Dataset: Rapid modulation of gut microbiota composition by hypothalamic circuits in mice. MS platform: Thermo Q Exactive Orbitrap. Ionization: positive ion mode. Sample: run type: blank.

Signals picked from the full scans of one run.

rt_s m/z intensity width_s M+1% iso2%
376 83.0399 2.7e5 13 - -
376 164.9673 3.8e4 219 - -
376 210.1236 2.8e4 200 - -
376 85.0771 2.5e4 26 - -
376 91.0520 2.3e4 23 - -
376 146.0600 2.3e4 90 - -
376 224.1393 2.2e4 23 - -
376 186.9808 1.9e4 23 - -
376 610.5391 1.9e4 19 - -
376 156.1020 1.8e4 19 - -
376 156.0655 1.8e4 26 - -
376 137.1012 1.7e4 23 - -
379 141.1134 3.2e5 23 - -
379 205.0970 2.3e4 61 - -
379 200.9038 2.3e4 19 - -
379 99.0917 2.1e4 55 - -
379 92.0024 2.0e4 32 - -
379 134.0447 2.0e4 29 - -
379 184.1081 1.9e4 77 - -
379 331.2830 1.9e4 19 - -
379 101.1074 1.9e4 16 - -
379 434.3257 1.7e4 52 - -
382 61.0399 2.5e5 100 - -
382 115.0751 3.8e4 64 - -
382 187.0865 2.3e4 26 - -
382 130.0651 2.2e4 122 - -
386 79.0303 2.0e4 26 - -
389 83.0804 3.3e5 16 - -
389 84.0619 8.8e4 35 - -
389 113.1073 2.2e4 16 - -
389 218.8916 1.7e4 23 - -
395 84.0443 1.3e5 32 - -
395 90.0942 4.3e4 19 - -
395 197.1284 3.1e4 48 - -
395 204.1229 2.3e4 26 - -
395 168.1131 2.0e4 55 - -
395 179.0814 1.8e4 35 - -
399 61.0399 3.2e5 16 - -
399 101.0710 1.1e5 151 - -
399 171.0763 5.0e4 145 - -
399 140.0705 3.1e4 93 - -
399 179.1177 2.1e4 64 - -
399 224.1279 1.9e4 19 - -
399 120.0379 1.8e4 16 - -
402 533.3244 3.9e4 19 - -
402 82.0653 3.7e4 64 - -
402 139.1230 2.3e4 90 - -
402 326.3051 2.2e4 32 - -
402 134.1061 2.0e4 126 - -
405 156.1383 2.3e5 16 - -
405 83.0484 5.6e4 48 - -
405 125.9388 4.2e4 264 - -
405 211.1440 3.2e4 64 - -
405 85.0773 3.0e4 67 - -
405 207.8592 2.7e4 19 - -
405 318.9385 2.7e4 55 - -
405 186.0872 2.6e4 45 - -
405 326.3775 2.1e4 55 - -
405 331.2832 2.0e4 32 - -
408 66.0340 1.9e5 45 - -
408 145.1083 9.7e4 129 - -
408 275.0481 9.4e4 16 - -
408 127.0502 6.8e4 90 - -
408 178.0610 4.0e4 80 - -
408 154.0610 3.9e4 161 - -
408 284.2943 3.0e4 42 - -
408 182.1385 3.0e4 26 - -
408 139.0551 2.8e4 35 - -
408 156.1019 2.6e4 19 - -
408 355.2831 2.6e4 52 - -
408 159.1127 2.4e4 29 - -
408 283.1034 2.4e4 29 - -
408 170.0810 2.3e4 22 - -
408 126.1276 2.2e4 45 - -
408 194.0923 2.1e4 26 - -
411 234.0768 6.0e4 35 - -
411 87.0552 5.6e4 303 - -
411 158.0811 3.3e4 58 - -
411 138.9064 2.6e4 48 - -
411 164.1070 2.6e4 77 - -
411 269.1070 2.5e4 22 - -
411 400.3211 2.5e4 26 - -
411 146.0923 2.2e4 51 - -
411 118.9854 2.2e4 39 - -
411 230.2476 2.0e4 22 - -
415 61.0399 3.6e5 26 - -
415 89.0426 3.9e4 54 - -
415 263.0240 2.3e4 45 - -
418 83.0403 3.8e5 26 - -
418 83.0810 2.4e5 19 - -
418 156.0654 2.6e4 48 - -
418 154.1226 2.3e4 22 - -
418 214.1185 2.1e4 106 - -
421 83.0516 1.3e5 42 - -
421 83.0689 9.9e4 64 - -
421 144.9762 3.5e4 26 - -
421 172.1079 2.0e4 26 - -
424 148.0604 7.3e4 138 - -
424 112.0393 3.2e4 22 - -
424 109.0760 3.1e4 138 - -
424 185.0920 2.9e4 113 - -
424 298.3463 2.7e4 64 - -
424 133.0607 2.7e4 26 - -
424 201.8649 2.7e4 45 - -
424 161.1073 2.3e4 19 - -
427 103.9551 1.6e5 273 - -
427 108.0575 9.1e4 263 - -
427 145.9792 4.3e4 112 - -
427 157.1699 3.7e4 164 - -
427 215.1251 3.4e4 19 - -
427 228.1340 3.3e4 103 - -
427 177.0769 3.0e4 38 - -
427 165.1122 2.8e4 23 - -
427 253.9070 2.7e4 19 - -
427 154.0863 2.3e4 26 - -
431 83.0801 3.6e5 16 - -
431 83.0394 2.9e5 22 - -
431 129.0658 2.2e5 209 - -
431 100.1120 2.1e5 32 - -
431 61.0287 1.8e5 174 - -
431 223.9882 1.6e5 296 - -
431 82.0527 8.9e4 97 - -
431 113.0345 6.9e4 87 - -
431 85.0606 6.2e4 132 - -
431 167.0563 5.4e4 35 - -
431 251.9097 5.1e4 93 - -
431 200.9037 4.4e4 135 - -
431 90.0939 3.6e4 22 - -
431 100.0504 3.3e4 51 - -
431 355.3392 3.1e4 32 - -
431 112.0757 3.0e4 408 - -
431 167.0927 2.8e4 155 - -
431 105.0449 2.8e4 32 - -
431 195.1491 2.6e4 135 - -
431 139.1230 2.6e4 64 - -
431 147.9773 2.6e4 42 - -
431 124.0392 2.0e4 16 - -
434 198.9066 1.3e5 122 - -
434 144.0655 1.1e5 125 - -
434 84.0787 8.7e4 35 - -
434 83.0716 7.9e4 38 - -
434 103.0865 6.4e4 29 - -
434 180.0217 3.0e4 22 - -
437 96.0574 7.5e4 186 - -
437 213.9361 3.5e4 144 - -
437 180.1382 2.3e4 61 - -
440 87.0916 1.2e5 16 - -
440 95.0632 5.0e4 35 - -
440 210.1124 3.6e4 103 - -
440 140.1069 2.6e4 32 - -
444 81.0423 1.6e5 38 - -
444 196.9096 1.3e5 151 - -
444 97.0760 7.3e4 157 - -
444 256.2632 5.0e4 112 - -
444 171.1127 4.2e4 74 - -
444 142.0975 3.3e4 184 - -
444 82.0653 3.3e4 45 - -
444 61.0480 3.2e4 138 - -
444 130.0652 3.1e4 35 - -
444 154.1226 2.0e4 29 - -
447 145.1083 8.5e4 35 - -
447 92.0368 6.0e4 527 - -
447 169.0971 5.8e4 212 - -
447 109.5216 5.6e4 112 - -
447 369.3510 5.0e4 100 - -
447 324.2893 4.5e4 177 - -
447 146.1539 3.7e4 106 - -
447 126.0913 3.6e4 138 - -
447 300.2892 3.4e4 260 - -
447 355.2832 3.3e4 39 - -
447 122.0712 3.2e4 74 - -
447 166.0723 3.1e4 200 - -
447 424.3055 3.0e4 48 - -
447 126.1277 2.8e4 64 - -
447 248.8856 2.7e4 67 - -
450 184.9329 3.5e5 148 - -
450 145.9855 2.1e5 296 - -
450 84.0443 1.2e5 42 - -
450 153.1022 6.7e4 219 - -
450 131.5334 6.2e4 29 - -
450 154.0974 5.6e4 128 - -
450 280.2632 4.6e4 71 - -
450 140.0706 4.3e4 67 - -
450 123.0916 3.9e4 58 - -
450 218.8915 3.8e4 135 - -
450 353.8291 3.6e4 141 - -
450 178.0610 3.6e4 45 - -
450 142.0499 3.4e4 48 - -
450 206.9149 3.2e4 48 - -
450 182.0811 3.1e4 35 - -
450 211.1440 2.9e4 13 - -
450 372.2890 2.9e4 74 - -
450 171.9594 2.8e4 80 - -
450 115.1229 2.7e4 19 - -
450 101.1074 2.5e4 90 - -
450 305.1567 2.2e4 22 - -
453 186.9299 2.1e5 186 - -
453 225.9594 2.0e5 154 - -
453 110.5218 8.3e4 70 - -
453 105.9534 8.0e4 196 - -
453 406.2947 7.1e4 61 - -
453 222.1486 5.2e4 145 - -
453 269.1070 3.7e4 38 - -
453 172.1079 3.0e4 209 - -
453 161.1073 2.8e4 19 - -
453 183.0764 2.6e4 58 - -
453 61.0844 2.2e4 32 - -
453 229.9179 2.1e4 87 - -
456 110.0600 5.8e4 96 - -
456 201.8650 5.2e4 103 - -
456 143.1179 4.0e4 396 - -
456 144.1383 3.6e4 80 - -
456 160.0968 2.9e4 202 - -
456 177.0770 2.7e4 29 - -
456 196.1080 2.4e4 26 - -
456 225.1233 2.3e4 29 - -
460 377.7824 3.4e4 71 - -
460 250.9027 1.8e4 32 - -
463 145.1083 1.2e5 48 - -
463 158.1539 7.8e4 22 - -
463 111.0917 7.2e4 109 - -
463 222.7943 3.4e4 35 - -
463 227.1387 3.0e4 19 - -
463 183.1127 2.9e4 164 - -
463 356.7872 2.4e4 32 - -
466 60.0811 3.3e5 244 - -
466 86.0963 2.6e5 29 - -
466 343.2951 1.1e5 32 - -
466 159.1240 1.1e5 161 - -
466 137.0709 7.9e4 125 - -
466 95.0637 6.1e4 26 - -
466 109.0224 5.9e4 38 - -
466 151.0866 4.5e4 151 - -
466 207.8594 4.0e4 45 - -
466 188.9270 3.7e4 180 - -
466 114.0695 2.9e4 22 - -
466 216.1958 2.8e4 29 - -
466 174.1489 2.6e4 35 - -
466 167.0927 2.5e4 109 - -
469 227.9560 1.2e5 164 - -
469 220.9773 5.5e4 109 - -
469 211.9518 5.3e4 125 - -
469 182.0923 3.9e4 167 - -
469 222.1344 3.6e4 58 - -
469 98.5121 3.6e4 54 - -
469 263.0242 3.5e4 80 - -
469 330.2788 2.2e4 58 - -
472 234.9091 2.7e4 38 - -
472 309.7995 2.0e4 26 - -
472 127.0614 1.8e4 19 - -
476 69.0449 2.1e5 141 - -
476 192.0766 4.3e4 116 - -
476 215.9331 3.4e4 83 - -
476 150.0913 2.8e4 141 - -
476 106.0394 2.2e4 19 - -
479 105.1103 3.5e4 19 - -
485 173.1284 1.3e5 13 - -
485 124.0869 1.3e5 109 - -
485 134.0712 6.5e4 112 - -
485 115.0753 6.4e4 51 - -
485 81.0258 4.7e4 74 - -
485 786.5990 3.5e4 16 - -
485 89.0792 2.7e4 45 - -
485 186.0872 2.5e4 19 - -
485 132.5312 2.4e4 26 - -
485 161.1073 2.3e4 23 - -
485 115.1230 2.0e4 26 - -
485 194.0924 2.0e4 19 - -
488 83.0395 2.2e5 13 - -
488 84.0443 9.0e4 84 - -
488 178.1226 6.9e4 125 - -
488 111.0202 6.1e4 51 - -
488 758.5686 5.7e4 16 54 -
488 168.1131 2.8e4 202 - -
488 144.9880 2.5e4 23 - -
488 184.1080 2.1e4 22 - -
488 60.0455 2.0e4 26 - -
492 95.0631 4.9e4 129 - -
492 182.0812 2.7e4 23 - -
492 152.1182 2.7e4 106 - -
495 132.0767 3.3e5 13 - -
495 194.1175 2.7e5 1200 - -
495 162.1124 1.0e5 13 - -
495 82.0527 1.0e5 74 - -
495 165.1022 9.1e4 87 - -
495 131.0926 8.9e4 90 - -
495 211.9874 3.9e4 190 - -
495 138.0549 3.5e4 215 - -
495 226.0742 2.9e4 109 - -
495 187.0865 2.6e4 29 - -
495 480.3675 2.6e4 154 - -
495 95.0239 2.4e4 16 - -
498 89.0426 2.6e4 51 - -
501 164.1069 2.8e4 77 - -
501 195.1128 2.0e4 32 - -
504 150.0774 8.1e4 497 - -
504 180.0767 3.0e4 45 - -
504 168.0689 1.9e4 35 - -
508 102.0549 2.7e5 170 - -
508 76.0758 1.8e5 23 - -
508 128.1069 9.4e4 180 - -
508 125.1073 9.1e4 138 - -
508 155.0814 8.9e4 157 - -
508 173.0920 7.1e4 157 - -
508 249.8436 6.8e4 97 - -
508 409.3138 6.3e4 154 - -
508 118.1225 6.2e4 96 - -
508 204.1230 5.6e4 19 - -
508 152.1069 4.4e4 148 - -
508 142.0975 4.1e4 48 - -
508 249.9131 3.9e4 29 - -
508 292.2266 3.7e4 29 - -
508 211.1076 3.0e4 96 - -
508 113.0457 2.3e4 42 - -
508 197.1284 2.2e4 26 - -
511 83.0807 2.7e5 26 - -
511 66.0340 2.6e5 16 - -
511 139.0865 1.3e5 203 - -
511 81.0647 6.8e4 58 - -
511 154.9902 6.1e4 170 - -
511 199.1076 3.8e4 222 - -
511 202.1801 3.4e4 100 - -
511 310.8549 3.2e4 119 - -
511 103.0114 3.0e4 45 - -
511 208.1331 2.9e4 35 - -
511 183.9852 2.9e4 35 - -
511 91.0290 2.6e4 96 - -
511 131.9292 2.6e4 138 - -
511 228.1339 2.6e4 48 - -
511 214.1185 2.2e4 32 - -
511 249.0085 2.2e4 29 - -
511 158.0924 2.2e4 26 - -
514 172.9563 3.6e5 196 - -
514 230.9148 2.7e5 190 - -
514 127.0866 1.6e5 215 - -
514 181.9882 1.4e5 183 - -
514 191.8852 4.7e4 132 - -
514 99.0917 4.1e4 106 - -
514 234.9094 3.8e4 48 - -
514 200.1029 3.8e4 196 - -
514 213.1232 3.5e4 206 - -
514 122.0600 3.5e4 148 - -
514 372.2893 3.4e4 29 - -
514 358.7846 3.1e4 39 - -
514 175.1076 2.8e4 42 - -
514 172.1331 2.8e4 135 - -
514 170.0811 2.7e4 74 - -
514 354.2785 2.6e4 22 - -
514 283.1034 2.5e4 22 - -
514 133.0760 2.4e4 48 - -
514 610.5389 2.1e4 26 - -
517 232.9115 1.7e5 148 - -
517 159.1127 1.3e5 16 - -
517 117.0658 8.1e4 93 - -
517 141.0658 7.3e4 122 - -
517 83.0723 4.8e4 29 - -
517 356.7870 4.0e4 22 - -
517 130.5333 3.9e4 74 - -
517 89.0346 3.7e4 77 - -
517 169.1335 3.7e4 283 - -
517 351.8320 3.4e4 116 - -
517 251.8412 3.0e4 55 - -
517 64.0177 2.4e4 32 - -
517 228.9194 2.2e4 19 - -
517 392.3152 1.9e4 55 - -
521 76.0394 3.2e5 32 - -
521 75.0553 1.3e5 74 - -
521 89.5066 5.6e4 106 - -
521 91.0520 3.2e4 45 - -
524 145.0971 4.2e4 48 - -
524 105.0699 3.1e4 80 - -
524 83.0741 3.0e4 100 - -
524 263.8206 2.7e4 42 - -
524 441.3396 2.4e4 61 - -
524 121.0396 2.4e4 35 - -
524 139.1229 2.3e4 45 - -
527 66.0340 2.3e5 23 - -
527 113.0709 1.6e5 119 - -
527 203.8621 4.3e4 167 - -
527 244.8885 2.7e4 32 - -
527 170.1175 2.5e4 35 - -
527 89.0792 2.4e4 29 - -
527 222.7942 2.3e4 58 - -
527 126.1277 2.1e4 45 - -
533 115.0866 2.6e5 196 - -
533 149.0710 2.8e4 96 - -
533 129.1045 1.6e4 32 - -
537 83.0405 2.4e5 19 - -
537 102.0662 1.2e5 45 - -
537 141.1022 1.2e5 148 - -
537 247.8468 7.1e4 154 - -
537 96.0573 6.6e4 26 - -
537 189.8882 6.5e4 177 - -
537 95.0635 6.5e4 129 - -
537 220.8885 4.0e4 148 - -
537 126.0774 3.4e4 87 - -
537 261.1308 2.5e4 29 - -
537 124.0392 2.0e4 19 - -
537 98.5120 1.7e4 19 - -
540 215.9792 1.2e5 193 - -
